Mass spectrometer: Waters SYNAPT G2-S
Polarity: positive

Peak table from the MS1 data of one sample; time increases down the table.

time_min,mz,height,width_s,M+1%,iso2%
5.24,303.170,1.7e3,24,-,-
5.24,217.159,1.1e3,20,-,-
5.24,191.144,1.1e3,13,-,-
5.24,149.024,9.0e2,16,-,-
5.24,191.941,6.8e2,64,-,-
5.24,220.112,4.6e2,36,-,-
5.24,234.080,3.4e2,21,-,-
5.24,194.929,2.3e2,28,-,-
5.30,223.094,1.1e3,16,-,-
5.30,141.959,8.8e2,132,-,-
5.30,209.939,7.7e2,87,-,-
5.30,158.962,7.0e2,168,-,-
5.30,114.972,5.4e2,36,-,-
5.30,179.917,3.2e2,64,-,-
5.30,173.984,2.8e2,16,-,-
5.30,215.144,2.4e2,23,-,-
5.38,331.210,8.2e2,33,-,-
5.38,167.918,5.5e2,128,-,-
5.38,179.071,4.4e2,33,-,-
5.38,301.078,4.4e2,28,-,-
5.38,192.949,3.8e2,144,-,-
5.38,109.066,3.0e2,20,-,-
5.38,131.963,1.9e2,28,-,-
5.44,203.107,2.2e3,16,-,-
5.44,115.055,1.8e3,16,-,-
5.44,455.181,1.3e3,23,-,-
5.44,205.122,9.3e2,12,-,-
5.49,425.142,1.7e3,28,-,-
5.49,133.065,1.3e3,28,-,-
5.49,145.930,2.8e2,67,-,-
5.49,138.990,2.6e2,39,-,-
5.57,112.956,6.2e2,189,-,-
5.57,237.936,4.0e2,40,-,-
5.63,409.181,1.4e3,37,-,-
5.71,125.097,2.0e3,13,-,-
5.71,303.087,1.9e3,35,-,-
5.77,429.165,1.7e3,20,-,-
5.77,201.958,4.9e2,32,-,-
5.85,473.200,9.4e2,25,-,-
5.85,283.151,7.9e2,20,-,-
5.85,488.247,7.2e2,20,-,-
5.85,383.169,3.8e2,28,-,-
5.91,223.096,2.1e3,20,-,-
5.91,385.147,2.0e3,41,-,-
5.91,197.132,1.1e3,46,-,-
5.91,309.130,5.0e2,24,-,-
5.91,199.181,4.3e2,32,-,-
5.96,151.076,1.9e3,33,-,-
5.96,217.123,1.8e3,46,-,-
5.96,219.138,1.7e3,65,-,-
5.96,205.122,1.5e3,29,-,-
5.96,163.113,1.5e3,20,-,-
5.96,467.189,1.2e3,37,-,-
5.96,149.060,1.1e3,28,-,-
5.96,173.097,9.7e2,40,-,-
5.96,236.168,9.5e2,37,-,-
5.96,301.074,9.5e2,33,-,-
5.96,273.167,7.8e2,24,-,-
5.96,159.081,6.4e2,20,-,-
6.04,235.169,2.2e3,17,-,-
6.04,303.170,2.2e3,29,-,-
6.04,221.081,9.4e2,20,-,-
6.10,163.076,2.2e3,17,-,-
6.10,377.194,2.1e3,37,-,-
6.10,161.097,2.0e3,42,-,-
6.10,269.190,1.9e3,29,-,-
6.10,499.215,1.8e3,29,-,-
6.10,117.070,1.6e3,41,-,-
6.10,177.091,9.8e2,24,-,-
6.10,309.168,9.7e2,45,-,-
6.10,133.065,7.7e2,29,-,-
6.10,229.157,5.7e2,29,-,-
6.18,233.154,2.0e3,46,-,-
6.18,379.210,1.6e3,20,-,-
6.18,267.174,1.6e3,29,-,-
6.18,527.244,1.3e3,29,-,-
6.24,143.086,1.1e3,33,-,-
6.24,435.162,1.1e3,32,-,-
6.24,175.112,9.0e2,41,-,-
6.33,301.141,2.1e3,20,-,-
6.33,179.107,2.0e3,20,-,-
6.33,281.173,2.0e3,33,-,-
6.33,295.152,1.9e3,49,-,-
6.33,395.240,1.7e3,46,-,-
6.33,118.066,1.3e3,71,-,-
6.33,259.132,1.3e3,25,-,-
6.33,195.138,1.1e3,32,-,-
6.33,273.221,1.1e3,37,-,-
6.33,171.117,1.1e3,32,-,-
6.39,305.186,2.1e3,34,-,-
6.39,363.177,1.6e3,37,-,-
6.39,249.185,1.5e3,49,-,-
6.39,273.184,1.3e3,24,-,-
6.39,303.157,7.7e2,53,-,-
6.45,135.081,2.0e3,25,-,-
6.45,247.169,1.5e3,74,-,-
6.45,128.063,1.3e3,95,-,-
6.45,130.051,1.3e3,49,-,-
6.45,114.067,1.0e3,103,-,-
6.45,339.178,8.8e2,61,-,-
6.45,351.178,7.9e2,78,-,-
6.53,201.164,2.2e3,83,-,-
6.53,109.102,1.7e3,61,-,-
6.53,105.070,1.7e3,66,-,-
6.53,129.069,1.6e3,45,-,-
6.53,187.149,1.6e3,66,-,-
6.53,425.177,1.5e3,16,-,-
6.53,141.071,1.3e3,86,-,-
6.53,177.128,1.3e3,61,-,-
6.53,165.070,1.3e3,66,-,-
6.53,249.148,1.1e3,70,-,-
6.59,448.305,2.2e3,41,-,-
6.59,107.086,2.2e3,70,-,-
6.59,263.163,1.8e3,49,-,-
6.59,261.148,1.7e3,33,-,-
6.59,353.194,1.6e3,41,-,-
6.59,391.210,1.1e3,54,-,-
6.59,293.173,1.1e3,61,-,-
6.59,333.206,8.6e2,69,-,-
6.59,381.188,8.5e2,37,-,-
6.67,375.214,9.7e2,49,-,-
6.67,337.162,8.3e2,61,-,-
6.73,535.250,2.1e3,20,-,-
6.73,203.143,2.0e3,61,-,-
6.73,379.246,1.3e3,29,-,-
6.73,309.167,9.9e2,32,-,-
6.73,261.185,8.8e2,37,-,-
6.81,595.347,2.1e3,24,-,-
6.81,321.167,1.8e3,54,-,-
6.81,465.209,1.8e3,25,-,-
6.81,193.123,1.5e3,33,-,-
6.81,463.195,8.0e2,25,-,-
6.87,323.183,2.2e3,29,-,-
6.87,521.273,2.0e3,37,-,-
6.87,175.149,1.9e3,71,-,-
6.87,207.175,1.8e3,20,-,-
6.87,149.133,1.3e3,83,-,-
6.87,319.227,9.7e2,37,-,-
6.87,171.117,8.4e2,25,-,-
6.93,321.258,2.0e3,25,-,-
6.93,455.225,1.6e3,20,-,-
6.93,157.102,1.1e3,99,-,-
6.93,203.107,1.0e3,17,-,-
7.01,173.133,2.2e3,17,-,-
7.01,213.164,1.8e3,32,-,-
7.01,563.281,1.7e3,17,-,-
7.01,291.158,1.5e3,34,-,-
7.01,194.118,5.5e2,104,-,-
7.07,589.298,2.0e3,29,-,-
7.07,277.216,1.9e3,49,-,-
7.07,537.266,1.1e3,36,-,-
7.07,166.085,7.2e2,36,-,-
7.07,233.077,7.0e2,37,-,-
7.07,144.992,6.3e2,64,-,-
7.15,163.148,1.7e3,62,-,-
7.15,483.253,1.6e3,20,-,-
7.15,533.234,8.8e2,28,-,-
7.15,252.161,3.9e2,20,-,-
7.20,377.230,1.7e3,49,-,-
7.20,152.063,7.3e2,24,-,-
7.20,337.200,4.8e2,17,-,-
7.29,126.972,5.7e2,33,-,-
7.34,577.334,1.3e3,24,-,-
7.34,217.033,6.6e2,49,-,-
7.40,519.256,9.7e2,15,-,-
7.48,405.225,1.7e3,16,-,-
7.48,261.148,4.2e2,40,-,-
7.48,507.256,3.4e2,23,-,-
7.48,231.136,3.1e2,16,-,-
7.54,115.965,1.8e3,129,-,-
7.54,497.270,5.9e2,25,-,-
7.62,268.264,2.0e3,24,-,-
7.62,272.297,4.9e2,28,-,-
7.62,471.255,4.8e2,28,-,-
7.67,491.260,8.4e2,20,-,-
7.67,193.131,3.0e2,64,-,-
7.75,351.253,7.1e2,15,-,-
7.75,247.167,2.9e2,59,-,-
7.75,305.211,2.3e2,48,-,-
7.81,350.255,1.8e3,36,-,-
7.81,174.129,3.7e2,72,-,-
7.81,218.157,2.7e2,33,-,-
7.81,182.962,2.3e2,56,-,-
7.87,181.072,4.9e2,89,-,-
7.87,309.204,1.5e2,31,-,-
7.95,249.183,1.8e3,20,-,-
7.95,116.973,2.7e2,56,-,-
8.00,108.069,1.9e2,44,-,-
8.08,307.188,2.1e3,24,-,-
8.08,259.167,8.8e2,24,-,-
8.08,351.214,7.1e2,23,-,-
8.08,321.238,5.1e2,23,-,-
8.08,140.994,3.8e2,64,-,-
8.08,101.965,3.3e2,51,-,-
8.08,174.091,3.2e2,48,-,-
8.08,385.179,3.0e2,69,-,-
8.08,136.049,2.6e2,61,-,-
8.08,289.124,1.9e2,48,-,-
8.08,227.200,1.8e2,20,-,-
8.14,141.984,1.6e3,146,14,-
8.14,165.991,4.5e2,64,-,-
8.14,239.090,3.1e2,56,-,-
8.14,133.975,2.7e2,56,-,-
8.14,436.349,2.5e2,48,-,-
8.14,229.068,1.8e2,21,-,-
8.22,395.241,9.7e2,15,-,-
8.22,261.131,4.4e2,36,-,-
8.27,271.188,1.9e3,23,-,-
8.27,187.127,6.7e2,36,-,-
8.27,201.073,4.9e2,41,-,-
8.27,153.066,4.3e2,23,-,-
8.27,273.095,4.0e2,36,-,-
8.27,125.106,2.2e2,36,-,-
8.33,329.208,8.5e2,20,-,-
8.33,143.982,3.5e2,24,-,-
8.33,123.092,2.7e2,36,-,-
8.41,117.960,9.8e2,101,-,-
8.41,436.344,8.1e2,20,-,-
8.41,156.043,6.9e2,59,-,-
8.41,125.083,4.5e2,36,-,-
8.41,143.959,4.0e2,76,-,-
8.41,337.321,3.0e2,20,-,-
8.41,152.022,2.9e2,61,-,-
8.41,114.093,2.6e2,23,-,-
8.47,263.198,2.2e3,16,-,-
8.47,269.208,9.5e2,21,-,-
8.47,331.210,3.7e2,20,-,-
8.47,315.180,3.5e2,16,-,-
8.47,148.088,2.9e2,48,-,-
8.55,103.956,7.7e2,36,-,-
8.55,207.110,6.8e2,92,-,-
8.55,273.167,5.8e2,44,-,-
8.55,179.064,3.9e2,76,-,-
8.60,124.965,1.7e3,81,-,-
8.74,541.315,2.2e3,33,-,-
8.74,133.086,1.5e3,29,-,-
8.74,177.112,1.5e3,33,-,-
8.74,243.151,8.3e2,20,-,-
8.80,658.388,1.6e3,25,-,-
8.80,702.410,8.6e2,29,-,-
8.88,593.376,2.0e3,20,-,-
8.94,133.064,1.6e3,100,-,-
9.02,668.402,1.5e3,28,-,-
9.02,291.230,1.1e3,32,-,-
9.08,282.279,2.0e3,12,-,-
9.08,366.240,1.7e3,12,-,-
9.08,327.101,1.7e3,12,-,-
9.08,550.429,1.2e3,20,-,-
9.08,347.199,8.8e2,15,-,-
9.08,117.961,4.0e2,15,-,-
9.16,557.095,4.1e2,52,-,-
9.22,228.232,1.7e3,17,-,-
9.22,305.245,1.1e3,25,-,-
9.22,707.488,9.2e2,20,-,-
9.22,156.043,6.6e2,80,-,-
9.22,746.563,3.4e2,20,-,-
9.22,335.219,3.3e2,48,-,-
9.22,172.154,2.8e2,23,-,-
9.28,517.370,1.8e3,28,-,-
9.28,453.287,7.5e2,20,-,-
9.28,431.280,7.5e2,28,-,-
9.28,532.387,7.3e2,23,-,-
9.28,145.105,5.7e2,40,-,-
9.28,350.254,4.7e2,68,-,-
9.28,235.131,3.1e2,35,-,-
9.36,385.292,2.1e3,17,-,-
9.36,429.319,1.3e3,20,-,-
9.36,220.112,7.8e2,88,-,-
9.36,402.357,5.2e2,128,-,-
9.36,395.240,5.0e2,36,-,-
9.36,795.543,4.0e2,15,-,-
9.41,258.821,3.6e2,43,-,-
9.41,118.065,3.3e2,80,-,-
9.41,302.079,3.2e2,60,-,-
9.41,362.764,3.1e2,60,-,-
9.41,152.083,3.0e2,17,-,-
9.41,358.366,2.4e2,64,-,-
9.49,332.331,8.4e2,191,-,-
9.49,351.251,6.9e2,23,-,-
9.49,132.078,4.7e2,71,-,-
9.49,226.161,4.7e2,32,-,-
9.49,457.271,4.6e2,76,-,-
9.49,138.056,4.6e2,84,-,-
9.49,313.162,4.0e2,88,-,-
9.49,242.848,3.4e2,37,-,-
9.49,319.262,3.1e2,25,-,-
9.49,329.192,3.0e2,33,-,-
9.55,663.466,2.0e3,20,36,-
9.55,200.863,1.5e3,88,-,-
9.55,187.126,1.3e3,140,-,-
9.55,114.067,1.2e3,116,-,-
9.55,339.250,9.6e2,36,-,-
9.55,232.898,6.4e2,40,-,-
9.55,329.228,6.0e2,33,-,-
9.55,185.889,4.0e2,79,-,-
9.55,181.073,3.8e2,37,-,-
9.55,346.789,3.2e2,28,-,-
9.55,293.172,3.1e2,35,-,-
9.55,365.105,2.9e2,25,-,-
9.55,388.850,2.9e2,87,-,-
9.55,221.115,2.8e2,28,-,-
9.63,199.181,1.1e3,244,-,-
9.63,427.303,6.8e2,23,-,-
9.63,353.210,5.1e2,36,-,-
9.63,366.140,4.9e2,81,-,-
9.63,287.147,4.4e2,109,-,-
9.63,137.071,3.4e2,112,-,-
9.63,143.960,3.2e2,56,-,-
9.63,787.588,3.1e2,48,-,-
9.63,665.522,2.8e2,20,-,-
9.63,162.113,2.6e2,28,-,-
9.63,192.139,2.6e2,33,-,-
9.63,389.248,2.6e2,23,-,-
9.63,308.207,2.5e2,43,-,-
9.63,207.098,2.4e2,36,-,-
9.69,166.085,1.7e3,60,-,-
9.69,369.263,1.7e3,15,-,-
9.69,201.074,1.2e3,60,-,-
9.69,230.248,1.0e3,243,-,-
9.69,360.243,9.9e2,56,-,-
9.69,182.058,8.8e2,73,-,-
9.69,236.168,8.5e2,65,-,-
9.69,336.837,7.9e2,64,-,-
9.69,207.111,7.8e2,56,-,-
9.69,332.334,7.5e2,23,-,-
9.69,331.210,6.9e2,28,-,-
9.69,163.098,6.9e2,159,-,-
9.69,185.115,6.9e2,28,-,-
9.69,252.875,6.2e2,53,-,-
9.69,441.296,6.1e2,28,-,-
9.69,304.300,5.6e2,105,-,-
9.69,609.356,5.4e2,23,-,-
9.69,136.049,4.2e2,63,-,-
9.69,241.177,3.7e2,60,-,-
9.69,141.066,3.3e2,49,-,-
9.69,251.125,3.3e2,61,-,-
9.69,445.168,3.3e2,40,-,-
9.69,181.095,2.9e2,53,-,-
9.69,472.811,2.8e2,40,-,-
9.75,171.150,1.7e3,285,-,-
9.75,261.110,1.3e3,88,-,-
9.75,216.837,9.9e2,81,-,-
9.75,213.146,9.3e2,73,-,-
9.75,245.100,8.7e2,243,-,-
9.75,779.152,7.8e2,40,78,59
9.75,216.922,7.4e2,48,-,-
9.75,383.277,5.7e2,28,-,-
9.75,471.326,5.3e2,23,-,-
9.75,305.156,4.7e2,53,-,-
9.75,239.090,4.7e2,68,-,-
9.75,421.232,4.5e2,140,-,-
9.75,333.150,4.3e2,69,-,-
9.75,285.131,4.3e2,125,-,-
9.75,289.069,4.1e2,28,-,-
9.75,151.087,3.4e2,48,-,-
9.75,240.004,3.3e2,43,-,-
9.75,533.219,3.2e2,56,-,-
9.75,333.334,3.0e2,28,-,-
9.75,157.084,3.0e2,43,-,-
9.75,221.164,2.9e2,40,-,-
9.75,317.138,2.4e2,32,-,-
9.83,301.075,1.4e3,204,-,-
9.83,677.476,8.1e2,16,-,-
9.83,385.272,8.1e2,13,-,-
9.83,271.186,7.5e2,45,-,-
9.83,252.877,6.7e2,92,-,-
9.83,320.863,4.8e2,79,-,-
9.83,226.158,4.3e2,53,-,-
9.83,758.220,4.2e2,20,-,-
9.83,180.113,3.9e2,89,-,-
9.83,138.092,3.0e2,125,-,-
9.83,259.094,2.7e2,99,-,-
9.83,190.134,2.6e2,56,-,-
9.83,349.184,2.3e2,48,-,-
9.83,245.115,2.1e2,53,-,-
9.83,126.067,1.9e2,33,-,-
9.88,361.147,1.2e3,235,-,-
9.88,413.324,9.1e2,25,-,-
9.88,457.349,9.0e2,16,-,-
9.88,268.850,7.8e2,40,-,-
9.88,224.030,6.8e2,224,-,-
9.88,373.219,4.4e2,199,-,-
9.88,149.083,3.7e2,63,-,-
9.88,229.066,2.9e2,48,-,-
9.88,232.812,2.8e2,25,-,-
9.96,257.136,1.2e3,223,-,-
9.96,111.092,7.5e2,99,-,-
9.96,229.105,5.0e2,56,-,-
9.96,449.199,4.1e2,64,-,-
9.96,148.113,3.6e2,235,-,-
9.96,259.114,3.4e2,48,-,-
9.96,294.939,3.4e2,43,-,-
9.96,284.814,3.2e2,63,-,-
10.02,230.143,1.1e3,56,-,-
10.02,162.103,6.6e2,89,-,-
10.02,174.082,6.4e2,69,-,-
10.02,258.279,5.6e2,235,-,-
10.02,161.108,3.7e2,60,-,-
10.02,377.211,3.5e2,56,-,-
10.02,167.081,3.5e2,64,-,-
